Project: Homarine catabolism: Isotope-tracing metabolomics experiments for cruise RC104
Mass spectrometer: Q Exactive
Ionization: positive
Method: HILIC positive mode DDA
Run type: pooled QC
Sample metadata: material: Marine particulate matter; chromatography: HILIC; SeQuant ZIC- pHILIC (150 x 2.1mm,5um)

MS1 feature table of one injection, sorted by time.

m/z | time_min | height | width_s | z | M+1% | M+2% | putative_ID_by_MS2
568.297 | 1.28 | 3.5e5 | 19 | 1 | 27 | 6 |
450.234 | 1.40 | 1.1e5 | 34 | 1 | 22 | - |
392.191 | 1.43 | 1.5e5 | 30 | 1 | 18 | - | C17H30NO9+
514.286 | 1.43 | 1.1e5 | 31 | 1 | 29 | - | C22H44NO12+
273.185 | 1.53 | 1.3e5 | 21 | 1 | 16 | - | C18H25O2+
289.180 | 1.55 | 9.2e4 | 28 | 1 | 22 | - |
315.196 | 1.55 | 9.2e4 | 25 | 1 | 26 | - |
320.170 | 1.58 | 8.4e5 | 28 | 1 | 15 | - | C14H26NO7+
350.217 | 1.58 | 1.7e5 | 20 | 1 | 12 | 7 | C16H32NO7+
352.248 | 1.58 | 1.4e5 | 24 | 1 | 22 | - |
380.280 | 1.60 | 1.4e5 | 22 | - | - | - |
322.186 | 1.60 | 1.4e5 | 22 | 1 | 12 | - |
263.164 | 1.60 | 1.3e5 | 22 | 1 | 19 | - | C16H23O3+
262.165 | 1.60 | 1.3e5 | 23 | 1 | 10 | 20 |
217.107 | 1.63 | 1.3e6 | 21 | 1 | 9 | 1 | C10H17O5+
266.160 | 1.63 | 6.8e5 | 21 | 1 | 12 | - | C11H24NO6+
468.244 | 1.63 | 6.4e5 | 19 | 1 | 21 | 4 | C20H38NO11+
234.134 | 1.63 | 5.2e5 | 21 | 1 | 10 | - |
249.133 | 1.63 | 3.7e5 | 19 | 1 | 11 | - | C11H21O6+
99.045 | 1.63 | 3.3e5 | 26 | 1 | 6 | - | C5H7O2+
173.081 | 1.63 | 3.1e5 | 21 | 1 | 10 | - |
163.133 | 1.63 | 2.1e5 | 37 | - | - | - |
287.149 | 1.63 | 1.4e5 | 20 | 1 | 15 | - | C14H23O6+
299.201 | 1.63 | 9.2e4 | 26 | - | - | - | C20H27O2+
247.169 | 1.63 | 9.2e4 | 18 | 1 | 19 | 15 |
155.070 | 1.63 | 8.2e4 | 22 | - | - | - |
323.170 | 1.65 | 2.3e5 | 19 | 1 | 16 | - | C14H27O8+
496.275 | 1.65 | 1.8e5 | 19 | 1 | 27 | - |
340.197 | 1.65 | 1.4e5 | 19 | 1 | 16 | - |
368.228 | 1.68 | 9.1e4 | 21 | 1 | 19 | - |
251.185 | 1.68 | 8.0e4 | 23 | - | - | - |
326.233 | 1.70 | 1.1e5 | 21 | 1 | 20 | - |
396.274 | 1.70 | 8.2e4 | 25 | 1 | 28 | - |
270.191 | 1.72 | 9.0e4 | 19 | - | - | - |
240.144 | 1.72 | 7.3e4 | 23 | - | - | - |
99.092 | 1.77 | 1.0e5 | 24 | - | - | - |
209.138 | 1.77 | 7.5e4 | 19 | - | - | - |
198.185 | 1.80 | 9.9e4 | 38 | - | - | - | C12H24NO+
338.181 | 1.82 | 1.2e6 | 13 | 1 | 15 | 1 |
156.138 | 1.82 | 1.1e5 | 26 | 1 | 9 | - |
267.144 | 1.84 | 1.6e5 | 16 | 1 | 14 | - |
284.170 | 1.87 | 3.1e5 | 16 | 1 | 11 | - | C11H26NO7+
344.228 | 1.89 | 1.9e5 | 18 | 1 | 19 | - | C14H30O8 [M+NH4]+
215.175 | 1.89 | 1.6e5 | 21 | 1 | 11 | - |
172.133 | 1.89 | 1.1e5 | 35 | - | - | - |
370.259 | 1.89 | 9.8e4 | 31 | 1 | 23 | - | C20H36NO5+
398.290 | 1.92 | 7.8e4 | 25 | 1 | 23 | - |
300.202 | 1.94 | 2.5e5 | 18 | 1 | 12 | - | C12H26O7 [M+NH4]+
283.175 | 1.94 | 8.1e4 | 16 | 1 | 15 | - |
245.186 | 2.02 | 8.1e4 | 19 | 1 | 14 | - |
100.076 | 2.04 | 4.9e5 | 30 | 1 | 6 | - |
239.149 | 2.04 | 3.6e5 | 18 | 1 | 10 | - |
244.191 | 2.04 | 3.5e5 | 15 | 1 | 13 | - | C13H26NO3+
226.180 | 2.04 | 2.7e5 | 15 | 1 | 14 | - |
289.249 | 2.04 | 1.4e5 | 13 | 1 | 16 | - |
256.175 | 2.07 | 2.3e5 | 19 | 1 | 11 | - |
117.103 | 2.09 | 2.4e5 | 22 | 1 | 5 | - |
195.123 | 2.16 | 9.7e6 | 16 | 1 | 9 | 1 |
114.092 | 2.16 | 2.8e6 | 22 | 1 | 6 | - | C6H12NO+
212.149 | 2.16 | 2.3e6 | 16 | 1 | 8 | 1 |
240.181 | 2.16 | 2.2e5 | 16 | 1 | 12 | - |
177.112 | 2.16 | 1.8e5 | 16 | 1 | 9 | - |
130.086 | 2.16 | 1.6e5 | 22 | 1 | 8 | - |
453.344 | 2.16 | 1.4e5 | 25 | 1 | 28 | - | C24H45N4O4+
89.060 | 2.16 | 1.3e5 | 22 | - | - | - |
174.113 | 2.16 | 7.4e4 | 27 | - | - | - | C8H16NO3+
97.077 | 2.19 | 3.8e5 | 24 | 1 | 5 | - | C5H9N2+
133.086 | 2.19 | 2.7e5 | 16 | 1 | 7 | - |
340.259 | 2.21 | 2.5e5 | 20 | 1 | 20 | - |
216.159 | 2.21 | 1.3e5 | 12 | 1 | 16 | - |
302.196 | 2.23 | 1.4e5 | 13 | 1 | 17 | - |
300.165 | 2.26 | 7.4e4 | 13 | - | - | - |
352.197 | 2.33 | 1.3e5 | 9 | 1 | 14 | - |
227.175 | 2.35 | 1.2e6 | 14 | 1 | 14 | - | C12H23N2O2+
356.191 | 2.35 | 1.2e5 | 7 | - | - | - | C14H30NO9+
344.243 | 2.38 | 1.3e5 | 6 | 1 | 19 | - |
316.212 | 2.38 | 1.1e5 | 6 | - | - | - |
129.102 | 2.38 | 8.1e4 | 18 | - | - | - |
202.180 | 2.40 | 1.2e6 | 15 | 1 | 11 | - | 4-Hydroxy-1-(2-hydroxyethyl)-2,2,6,6-tetramethylpiperidine, C11H23NO2 [M+H]+
151.097 | 2.40 | 1.1e6 | 7 | 1 | 7 | - |
168.123 | 2.40 | 9.3e5 | 7 | 1 | 7 | - |
370.171 | 2.40 | 3.4e5 | 7 | - | - | - | C14H28NO10+
292.175 | 2.40 | 1.5e5 | 6 | - | - | - |
198.149 | 2.40 | 1.4e5 | 6 | - | - | - |
229.107 | 2.40 | 9.5e4 | 6 | - | - | - |
188.128 | 2.40 | 8.4e4 | 7 | - | - | - |
410.202 | 2.40 | 7.6e4 | 8 | - | - | - |
358.207 | 2.40 | 7.3e4 | 7 | - | - | - |
217.107 | 2.42 | 6.0e6 | 5 | 1 | 11 | - |
280.175 | 2.42 | 4.0e6 | 5 | 1 | 13 | - | C12H26NO6+
252.144 | 2.42 | 3.6e6 | 5 | 1 | 10 | 1 | C10H22NO6+
173.081 | 2.42 | 2.2e6 | 5 | 1 | 8 | - |
235.118 | 2.42 | 2.0e6 | 5 | 1 | 10 | 3 | C10H19O6+
257.100 | 2.42 | 6.1e5 | 5 | 1 | 9 | - |
239.139 | 2.42 | 5.4e5 | 7 | 1 | 14 | - |
155.070 | 2.42 | 4.3e5 | 5 | 1 | 10 | - |
111.044 | 2.42 | 2.6e5 | 5 | - | - | - |
284.197 | 2.42 | 2.1e5 | 9 | 1 | 17 | - |
231.170 | 2.42 | 1.9e5 | 17 | 1 | 11 | - |
211.144 | 2.42 | 1.6e5 | 7 | - | - | - |
312.165 | 2.42 | 1.4e5 | 7 | - | - | - |
298.150 | 2.42 | 1.1e5 | 5 | - | - | - |
485.334 | 2.42 | 1.1e5 | 5 | - | - | - |
199.097 | 2.42 | 1.1e5 | 5 | - | - | - |
203.139 | 2.42 | 1.0e5 | 7 | - | - | - |
308.207 | 2.42 | 7.8e4 | 5 | - | - | - |
110.060 | 2.42 | 7.7e4 | 24 | - | - | - |
371.265 | 2.42 | 7.7e4 | 5 | - | - | - |
194.118 | 2.42 | 7.2e4 | 23 | - | - | - |
284.170 | 2.44 | 7.3e5 | 7 | 1 | 11 | - | C11H26NO7+
267.144 | 2.44 | 2.8e5 | 7 | 1 | 10 | - | C11H23O7+
132.102 | 2.44 | 1.2e5 | 15 | - | - | - |
372.249 | 2.44 | 1.1e5 | 7 | - | - | - | C18H34N3O5+
206.139 | 2.44 | 1.0e5 | 9 | - | - | - | Dexpanthenol, C9H19NO4 [M+H]+
249.133 | 2.44 | 9.6e4 | 7 | - | - | - | C11H21O6+
257.113 | 2.51 | 1.2e5 | 26 | 1 | 14 | - | C11H17N2O5+
260.113 | 2.71 | 1.4e5 | 32 | 1 | 13 | - | C11H18NO6+
128.954 | 2.71 | 1.4e5 | 184 | - | - | - |
96.045 | 2.76 | 4.2e5 | 29 | 1 | 5 | - |
123.056 | 2.91 | 2.1e5 | 28 | 1 | 7 | - |
97.040 | 3.08 | 1.1e5 | 31 | - | - | - |
150.113 | 3.76 | 6.5e5 | 44 | 1 | 6 | - |
136.062 | 3.76 | 1.2e5 | 40 | - | - | - |
252.109 | 3.79 | 3.4e5 | 35 | 1 | 13 | 3 | Deoxyadenosine, C10H13N5O3 [M+H]+
116.071 | 3.89 | 8.8e4 | 28 | - | - | - |
170.118 | 4.08 | 1.0e5 | 27 | 1 | 11 | - |
188.128 | 4.08 | 7.9e4 | 32 | - | - | - |
121.040 | 4.16 | 5.8e5 | 27 | 1 | 6 | - |
139.050 | 4.16 | 4.7e5 | 28 | 1 | 7 | - | C6H7N2O2+
118.123 | 4.16 | 7.2e4 | 32 | 1 | 8 | - |
124.040 | 4.50 | 1.1e6 | 31 | 1 | 7 | 1 |
209.104 | 4.60 | 2.0e5 | 28 | 1 | 11 | - | C9H13N4O2+
254.161 | 4.65 | 1.1e5 | 32 | 1 | 13 | - |
88.076 | 4.70 | 1.7e5 | 37 | 1 | 5 | - |
192.077 | 4.70 | 7.2e4 | 29 | 1 | 12 | - |
115.087 | 4.79 | 7.7e4 | 28 | 1 | 6 | - |
132.102 | 4.84 | 7.8e4 | 32 | - | - | - | C6H14NO2+
268.104 | 4.94 | 7.9e5 | 34 | - | - | - |
141.113 | 4.96 | 9.5e4 | 28 | 1 | 7 | - |
137.059 | 4.99 | 2.6e5 | 9 | - | - | - |
269.107 | 5.01 | 1.0e5 | 35 | 1 | 12 | - |
139.059 | 5.16 | 8.2e4 | 23 | - | - | - |
136.062 | 5.18 | 7.0e6 | 29 | 1 | 8 | 2 | C5H6N5+
137.059 | 5.18 | 4.4e5 | 22 | - | - | - |
190.957 | 5.18 | 7.4e4 | 57 | - | - | - |
188.958 | 5.18 | 7.2e4 | 60 | - | - | - |
182.081 | 5.31 | 1.8e5 | 34 | 1 | 12 | - | C9H12NO3+
114.067 | 5.57 | 1.7e5 | 25 | 1 | 4 | - |
107.967 | 5.65 | 1.6e5 | 92 | - | - | - |
100.076 | 5.74 | 1.0e5 | 9 | - | - | - |
139.052 | 5.86 | 1.1e5 | 6 | - | - | - |
154.053 | 5.91 | 3.0e5 | 24 | - | - | - |
100.076 | 5.91 | 9.5e4 | 10 | - | - | - |
143.065 | 5.97 | 4.2e5 | 13 | - | - | - |
259.165 | 5.97 | 7.8e4 | 38 | - | - | - | C12H23N2O4+
100.076 | 6.01 | 1.0e5 | 34 | - | - | - |
194.085 | 6.01 | 8.9e4 | 80 | - | - | - |
137.637 | 6.06 | 7.5e4 | 18 | - | - | - |
174.022 | 6.10 | 2.2e5 | 24 | - | - | - | C6H8NO3S+
213.099 | 6.13 | 7.5e4 | 12 | - | - | - |
142.062 | 6.15 | 2.4e5 | 27 | - | - | - |
144.069 | 6.16 | 2.2e6 | 27 | - | - | - |
144.075 | 6.16 | 1.4e6 | 27 | - | - | - |
94.066 | 6.16 | 3.6e5 | 28 | 1 | 6 | - |
101.083 | 6.16 | 2.5e5 | 27 | - | - | - |
138.055 | 6.18 | 4.4e7 | 27 | 1 | 8 | - |
146.075 | 6.18 | 3.7e7 | 27 | 1 | 0 | - |
145.072 | 6.18 | 9.9e6 | 27 | - | - | - |
145.078 | 6.18 | 5.4e6 | 27 | - | - | - |
143.066 | 6.18 | 7.5e5 | 24 | - | - | - |
139.052 | 6.18 | 2.8e5 | 27 | 1 | 13 | - |
196.108 | 6.18 | 2.6e5 | 22 | - | - | - |
143.072 | 6.18 | 2.3e5 | 24 | - | - | - |
119.061 | 6.18 | 1.0e5 | 20 | - | - | - |
125.074 | 6.18 | 7.8e4 | 21 | - | - | - |
204.129 | 6.20 | 2.5e5 | 21 | - | - | - |
64.017 | 6.25 | 9.7e4 | 54 | - | - | - |
144.982 | 6.27 | 1.4e5 | 13 | - | - | - |
61.040 | 6.40 | 9.3e5 | 15 | - | - | - |
121.072 | 6.40 | 8.3e4 | 13 | - | - | - |
234.077 | 6.45 | 1.5e5 | 345 | - | - | - |
130.159 | 6.52 | 2.1e5 | 38 | - | - | - | C8H20N+
90.092 | 6.61 | 2.6e5 | 24 | 1 | 5 | - |
166.086 | 6.78 | 6.2e5 | 26 | 1 | 10 | 1 | C9H12NO2+
120.081 | 6.78 | 4.1e5 | 23 | 1 | 9 | - |
174.137 | 6.83 | 8.2e4 | 20 | 1 | 10 | - |
118.123 | 6.88 | 2.0e5 | 23 | 1 | 5 | - |
188.092 | 6.88 | 7.5e4 | 20 | 1 | 8 | - |
155.082 | 6.93 | 1.6e5 | 22 | - | - | - | C7H11N2O2+
137.046 | 6.97 | 3.5e6 | 25 | 1 | 8 | 2 |
159.028 | 6.97 | 1.7e5 | 23 | - | - | - |
182.104 | 7.00 | 3.9e5 | 23 | 1 | 10 | 2 |
138.043 | 7.02 | 1.5e5 | 23 | - | - | - |
99.056 | 7.12 | 2.1e5 | 17 | 1 | 5 | - |
144.102 | 7.24 | 1.1e6 | 21 | 1 | 8 | - |
212.139 | 7.24 | 2.2e5 | 21 | 1 | 11 | - |
132.102 | 7.31 | 9.2e5 | 37 | 1 | 6 | - | C6H14NO2+
128.954 | 7.31 | 2.0e5 | 137 | - | - | - |
127.073 | 7.36 | 3.6e6 | 20 | 1 | 3 | - |
184.064 | 7.38 | 1.5e5 | 19 | 1 | 6 | 6 |
128.070 | 7.38 | 7.2e4 | 20 | - | - | - |
285.144 | 7.41 | 3.3e6 | 24 | 1 | 14 | - | C13H21N2O5+
76.076 | 7.41 | 3.2e6 | 19 | 1 | 3 | - |
113.108 | 7.41 | 5.5e5 | 27 | 1 | 6 | - | C6H13N2+
157.097 | 7.50 | 7.6e5 | 18 | 1 | 7 | - |
112.051 | 7.50 | 5.8e5 | 39 | 1 | 5 | - | C4H6N3O+
152.071 | 7.60 | 2.6e5 | 19 | 1 | 8 | - |
160.097 | 7.60 | 9.9e4 | 20 | - | - | - | C7H14NO3+
106.087 | 7.62 | 1.5e5 | 25 | 1 | 7 | - |
118.066 | 7.64 | 3.7e5 | 6 | - | - | - |
94.046 | 7.64 | 1.0e5 | 61 | - | - | - |
194.085 | 7.71 | 1.3e5 | 79 | - | - | - |
119.083 | 7.74 | 2.9e5 | 9 | - | - | - |
118.066 | 7.77 | 4.0e5 | 8 | - | - | - |
174.113 | 7.80 | 8.1e4 | 27 | - | - | - | C8H16NO3+
118.062 | 7.82 | 9.0e4 | 5 | - | - | - |
118.086 | 7.91 | 1.2e8 | 19 | 1 | 6 | - |
213.099 | 7.91 | 1.3e5 | 214 | - | - | - |
124.041 | 7.91 | 9.9e4 | 34 | - | - | - |
62.983 | 7.91 | 7.3e4 | 79 | - | - | - |
119.083 | 7.93 | 7.3e5 | 17 | - | - | - |
141.066 | 7.93 | 4.7e5 | 17 | 1 | 6 | - |
204.123 | 7.93 | 3.4e5 | 19 | 1 | 12 | - | C9H18NO4+
62.061 | 7.93 | 3.1e5 | 116 | - | - | - |
176.139 | 7.95 | 4.7e5 | 16 | - | - | - | C7H18N3O2+
117.756 | 7.95 | 1.7e5 | 17 | - | - | - |
118.418 | 7.95 | 1.6e5 | 11 | - | - | - |
118.110 | 7.95 | 1.2e5 | 12 | - | - | - |
242.150 | 7.97 | 1.1e5 | 20 | 1 | 15 | - |
118.154 | 7.97 | 1.0e5 | 13 | - | - | - |
123.100 | 7.97 | 7.7e4 | 214 | - | - | - |
133.072 | 8.00 | 3.4e5 | 17 | - | - | - |
155.054 | 8.00 | 3.2e5 | 15 | - | - | - |
86.097 | 8.00 | 1.3e5 | 44 | - | - | - |
61.040 | 8.00 | 1.1e5 | 21 | - | - | - |
124.041 | 8.01 | 1.1e5 | 8 | - | - | - |
178.130 | 8.01 | 7.3e4 | 12 | - | - | - |
152.057 | 8.04 | 1.9e5 | 11 | 1 | 9 | - |
144.982 | 8.06 | 2.1e5 | 202 | - | - | - |
64.017 | 8.06 | 1.1e5 | 39 | - | - | - |
118.019 | 8.06 | 8.8e4 | 10 | - | - | - |
268.104 | 8.11 | 7.9e4 | 20 | - | - | - |
198.076 | 8.13 | 1.3e6 | 16 | 1 | 9 | - | C9H12NO4+
137.046 | 8.20 | 2.7e5 | 18 | - | - | - |
170.970 | 8.20 | 1.1e5 | 18 | - | - | - |
269.088 | 8.20 | 7.7e4 | 19 | - | - | - |
160.097 | 8.27 | 3.2e5 | 20 | 1 | 7 | - | C7H14NO3+
150.058 | 8.27 | 2.1e5 | 18 | 1 | 6 | - |
218.139 | 8.27 | 9.7e4 | 20 | - | - | - | C10H20NO4+
118.065 | 8.29 | 5.3e5 | 17 | - | - | - |
190.107 | 8.31 | 2.2e5 | 157 | - | - | - | C8H16NO4+
194.085 | 8.31 | 1.4e5 | 117 | - | - | - |
138.055 | 8.43 | 1.2e7 | 17 | 1 | 8 | - |
347.145 | 8.50 | 9.9e5 | 21 | 1 | 15 | - | C14H23N2O8+
301.139 | 8.55 | 1.9e5 | 21 | 1 | 14 | - | C13H21N2O6+
174.113 | 8.55 | 9.2e4 | 25 | - | - | - |
112.051 | 8.64 | 2.9e5 | 18 | 1 | 5 | - |
244.093 | 8.64 | 1.5e5 | 18 | 1 | 12 | - |
97.077 | 8.66 | 4.4e5 | 19 | 1 | 5 | - |
158.154 | 8.66 | 2.5e5 | 33 | 1 | 10 | - |
143.082 | 8.69 | 8.1e6 | 17 | 1 | 7 | - |
178.107 | 8.78 | 2.4e6 | 21 | 1 | 7 | 1 | C7H16NO4+
175.108 | 8.78 | 2.0e5 | 21 | - | - | - | C7H15N2O3+
181.122 | 8.78 | 9.4e4 | 19 | - | - | - |
162.113 | 8.80 | 1.4e6 | 19 | 1 | 8 | 1 | C7H16NO3+
122.007 | 8.80 | 1.3e5 | 50 | 1 | 13 | - |
197.009 | 8.83 | 7.3e4 | 40 | - | - | - |
152.057 | 8.87 | 4.5e6 | 19 | 1 | 5 | - | C5H6N5O+
148.097 | 8.87 | 1.2e6 | 25 | 1 | 6 | 1 | C6H14NO3+
197.115 | 8.87 | 2.6e5 | 19 | 1 | 8 | - |
174.039 | 8.87 | 2.2e5 | 16 | 1 | 6 | - |
168.069 | 8.89 | 1.9e5 | 16 | 1 | 6 | - |
153.054 | 8.89 | 1.2e5 | 19 | 1 | 17 | 8 |
144.102 | 8.89 | 1.1e5 | 18 | 1 | 11 | - |
118.087 | 8.91 | 1.8e6 | 6 | 1 | 5 | - |
104.071 | 8.91 | 1.7e6 | 145 | 1 | 4 | 1 |
146.118 | 8.91 | 3.1e5 | 16 | 1 | 7 | - |
146.076 | 8.91 | 3.0e5 | 6 | - | - | - |
76.076 | 8.91 | 7.7e4 | 8 | - | - | - |
236.149 | 8.94 | 2.0e6 | 18 | 1 | 12 | 1 |
181.031 | 8.96 | 1.0e5 | 41 | - | - | - |
121.032 | 8.98 | 5.0e6 | 16 | 1 | 4 | 5 | C4H9O2S+
165.058 | 9.01 | 1.2e5 | 16 | 1 | 6 | - |
180.102 | 9.03 | 2.9e5 | 16 | 1 | 10 | - |
189.123 | 9.03 | 1.6e5 | 19 | 1 | 10 | - | C8H17N2O3+
160.097 | 9.05 | 8.1e5 | 19 | 1 | 7 | 1 |
166.086 | 9.07 | 1.0e5 | 18 | 1 | 11 | - |
129.102 | 9.07 | 9.7e4 | 17 | - | - | - |
225.982 | 9.33 | 1.5e5 | 49 | 1 | 12 | - |
155.082 | 9.37 | 4.3e6 | 15 | 1 | 7 | - |
139.050 | 9.37 | 3.6e5 | 40 | 1 | 6 | - | Urocanic acid, C6H6N2O2 [M+H]+
146.081 | 9.37 | 1.8e5 | 17 | - | - | - |
227.980 | 9.42 | 1.7e5 | 47 | 1 | 5 | - |
146.118 | 9.47 | 2.6e5 | 17 | 1 | 8 | - | C7H16NO2+
158.118 | 9.47 | 1.1e5 | 30 | 1 | 12 | - | C8H16NO2+
161.092 | 9.54 | 7.7e4 | 24 | - | - | - |
116.071 | 9.56 | 7.8e6 | 18 | 1 | 0 | - |
70.066 | 9.56 | 5.6e5 | 18 | 1 | 5 | - |
117.074 | 9.56 | 4.5e5 | 15 | 1 | 3 | - |
138.055 | 9.56 | 1.7e5 | 6 | - | - | - |
146.076 | 9.56 | 7.8e4 | 6 | - | - | - |
123.041 | 9.70 | 2.3e6 | 125 | 1 | 12 | 14 |
198.089 | 9.70 | 1.1e5 | 15 | 1 | 6 | - |
152.071 | 9.72 | 1.5e5 | 21 | 1 | 9 | - |
144.102 | 9.75 | 1.4e6 | 17 | 1 | 7 | - |
141.051 | 9.75 | 5.2e5 | 103 | - | - | - |
106.087 | 9.77 | 6.0e5 | 21 | 1 | 4 | - |
174.149 | 9.82 | 7.2e4 | 18 | - | - | - |
142.086 | 9.86 | 1.5e5 | 17 | 1 | 8 | - |
134.081 | 9.91 | 5.6e5 | 31 | 1 | 5 | - |
132.102 | 9.96 | 2.1e7 | 17 | 1 | 7 | - |
143.082 | 9.96 | 1.1e6 | 16 | 1 | 7 | - |
166.086 | 9.96 | 2.6e5 | 18 | 1 | 11 | - |
133.099 | 9.96 | 8.9e4 | 13 | 1 | 15 | - |
246.097 | 10.00 | 1.1e5 | 36 | - | - | - | C10H16NO6+
160.097 | 10.02 | 5.0e5 | 19 | 1 | 7 | - | C7H14NO3+
155.010 | 10.07 | 1.6e5 | 41 | - | - | - |
148.043 | 10.07 | 1.4e5 | 16 | - | - | - |
98.985 | 10.07 | 8.4e4 | 41 | - | - | - |
194.118 | 10.07 | 7.5e4 | 160 | - | - | - | C11H16NO2+
182.081 | 10.09 | 1.8e5 | 27 | - | - | - |
124.042 | 10.13 | 2.2e5 | 23 | - | - | - |
145.061 | 10.15 | 1.6e5 | 34 | - | - | - |
63.027 | 10.17 | 2.2e5 | 7 | - | - | - |
102.034 | 10.17 | 1.1e5 | 56 | - | - | - |
122.097 | 10.20 | 6.3e5 | 79 | - | - | - |
162.113 | 10.22 | 2.1e6 | 22 | - | - | - | C7H16NO3+
136.047 | 10.22 | 8.0e5 | 16 | - | - | - |
135.047 | 10.24 | 9.4e7 | 17 | 1 | 6 | 5 |
63.027 | 10.24 | 2.4e5 | 8 | - | - | - |
94.546 | 10.26 | 7.5e4 | 33 | - | - | - |
146.118 | 10.28 | 2.7e6 | 17 | 1 | 7 | - | C7H16NO2+
160.133 | 10.28 | 1.5e5 | 15 | - | - | - |
135.454 | 10.28 | 1.0e5 | 10 | - | - | - |
134.643 | 10.28 | 9.9e4 | 10 | - | - | - |
135.019 | 10.28 | 8.3e4 | 9 | - | - | - |
163.116 | 10.30 | 1.6e5 | 22 | - | - | - |
213.099 | 10.32 | 8.9e4 | 23 | - | - | - |
130.063 | 10.37 | 1.8e5 | 14 | - | - | - |
129.066 | 10.39 | 1.4e7 | 16 | 1 | 6 | - |
100.040 | 10.39 | 1.5e5 | 15 | - | - | - |
236.149 | 10.41 | 8.6e6 | 16 | 1 | 11 | 1 | C10H22NO5+
161.092 | 10.48 | 4.6e5 | 23 | 1 | 7 | - |
187.108 | 10.50 | 7.5e5 | 19 | 1 | 9 | - |
144.066 | 10.50 | 1.4e5 | 23 | - | - | - | C6H10NO3+
200.008 | 10.55 | 1.5e5 | 30 | - | - | - |
213.099 | 10.55 | 8.7e4 | 46 | - | - | - |
873.075 | 10.61 | 9.3e4 | 37 | - | - | - |
203.097 | 10.61 | 7.3e4 | 15 | - | - | - |
179.041 | 10.63 | 4.0e5 | 38 | - | - | - |
551.062 | 10.63 | 2.2e5 | 34 | - | - | - |
444.057 | 10.63 | 1.7e5 | 39 | - | - | - |
555.056 | 10.63 | 1.6e5 | 37 | 1 | 50 | 22 |
181.038 | 10.63 | 1.3e5 | 38 | - | - | - |
393.050 | 10.63 | 9.3e4 | 45 | - | - | - |
300.165 | 10.63 | 7.5e4 | 20 | 1 | 14 | - |
713.067 | 10.65 | 3.2e6 | 48 | 1 | 10 | 82 |
711.070 | 10.65 | 2.7e6 | 50 | 1 | 12 | - |
709.073 | 10.65 | 1.3e6 | 47 | 1 | 9 | - |
272.134 | 10.65 | 6.4e5 | 18 | 1 | 10 | 2 |
340.047 | 10.65 | 4.3e5 | 38 | - | - | - |
177.044 | 10.65 | 4.1e5 | 38 | - | - | - |
552.060 | 10.65 | 2.9e5 | 35 | - | - | - |
554.057 | 10.65 | 2.6e5 | 37 | - | - | - |
721.055 | 10.65 | 2.0e5 | 47 | 1 | 7 | 27 |
446.054 | 10.65 | 1.9e5 | 39 | 1 | 28 | 71 |
255.107 | 10.65 | 1.8e5 | 16 | 1 | 15 | - | C9H19O8+
342.044 | 10.65 | 1.7e5 | 39 | - | - | - |
195.077 | 10.65 | 1.6e5 | 16 | 1 | 11 | - |
285.047 | 10.65 | 1.3e5 | 41 | - | - | - |
874.074 | 10.65 | 1.1e5 | 28 | 1 | 80 | 58 |
391.053 | 10.65 | 1.0e5 | 32 | - | - | - |
872.077 | 10.65 | 9.1e4 | 38 | - | - | - |
339.049 | 10.65 | 8.2e4 | 30 | - | - | - |
717.061 | 10.68 | 1.5e6 | 48 | 1 | 6 | 39 |
338.050 | 10.68 | 5.6e5 | 39 | - | - | - |
707.076 | 10.68 | 3.1e5 | 46 | - | - | - |
553.059 | 10.68 | 3.0e5 | 38 | - | - | - |
336.053 | 10.68 | 2.7e5 | 37 | - | - | - |
550.063 | 10.68 | 1.0e5 | 41 | - | - | - |
283.050 | 10.68 | 7.3e4 | 39 | - | - | - |
499.057 | 10.70 | 8.2e4 | 43 | - | - | - |
605.063 | 10.70 | 7.7e4 | 31 | - | - | - |
287.044 | 10.70 | 7.7e4 | 38 | - | - | - |
606.062 | 10.70 | 7.2e4 | 31 | - | - | - |
170.994 | 10.72 | 8.5e4 | 53 | - | - | - |
194.010 | 10.81 | 3.7e5 | 71 | - | - | - |
90.056 | 10.81 | 9.7e4 | 21 | - | - | - |
289.139 | 10.86 | 7.3e4 | 15 | - | - | - |
176.128 | 10.88 | 8.8e5 | 17 | 1 | 8 | - | C8H18NO3+
196.007 | 10.88 | 2.8e5 | 68 | - | - | - |
190.107 | 10.90 | 1.5e5 | 27 | 1 | 11 | - | C8H16NO4+
98.985 | 10.95 | 1.0e5 | 24 | - | - | - |
247.058 | 10.97 | 7.0e5 | 24 | 1 | 7 | 2 |
192.123 | 10.97 | 1.3e5 | 15 | 1 | 7 | - | C8H18NO4+
159.076 | 11.00 | 1.4e6 | 16 | 1 | 6 | - |
156.033 | 11.00 | 2.7e5 | 40 | 1 | 4 | - |
162.076 | 11.00 | 2.0e5 | 24 | 1 | 12 | 6 |
164.092 | 11.00 | 7.8e4 | 19 | - | - | - |
169.093 | 11.05 | 5.4e5 | 24 | - | - | - |
